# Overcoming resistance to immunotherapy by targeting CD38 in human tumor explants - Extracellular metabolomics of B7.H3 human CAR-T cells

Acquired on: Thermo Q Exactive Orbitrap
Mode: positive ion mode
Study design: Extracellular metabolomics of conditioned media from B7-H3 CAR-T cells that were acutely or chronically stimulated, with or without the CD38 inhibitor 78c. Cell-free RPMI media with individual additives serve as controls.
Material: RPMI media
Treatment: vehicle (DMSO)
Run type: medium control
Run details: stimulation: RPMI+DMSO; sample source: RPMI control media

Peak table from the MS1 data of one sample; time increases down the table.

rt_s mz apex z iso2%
595 212.005 8.9e5 - -
595 160.074 6.3e5 - -
595 387.191 4.4e5 - -
598 249.145 2.1e6 - -
598 319.161 2.0e6 1 -
598 185.104 7.9e5 - -
599 285.119 1.2e6 1 -
599 256.093 8.9e5 - -
599 332.193 8.5e5 - -
600 259.140 2.1e6 1 -
600 245.077 5.3e5 - -
600 280.102 4.1e5 - -
601 241.130 2.2e6 1 -
601 273.003 1.7e6 - -
601 271.140 1.3e6 - -
601 275.087 1.2e6 - -
601 356.155 8.4e5 - -
601 218.114 6.8e5 - -
601 294.985 6.0e5 - -
601 164.056 5.1e5 - -
601 212.104 4.3e5 - -
601 302.146 3.9e5 - -
601 252.134 3.7e5 - -
602 238.092 2.2e6 1 -
602 177.062 2.1e6 - -
602 74.024 2.0e6 - -
602 178.009 1.7e6 - -
602 202.071 1.2e6 - -
602 289.052 4.4e5 - -
602 128.107 4.1e5 - -
602 219.134 3.7e5 - -
604 139.055 2.9e6 - -
604 364.122 7.6e5 - -
604 212.064 3.9e5 - -
604 92.047 3.8e5 - -
605 215.018 1.4e6 - -
605 230.114 1.3e6 - -
605 260.074 8.5e5 - -
605 221.085 7.7e5 - -
605 329.062 6.8e5 - -
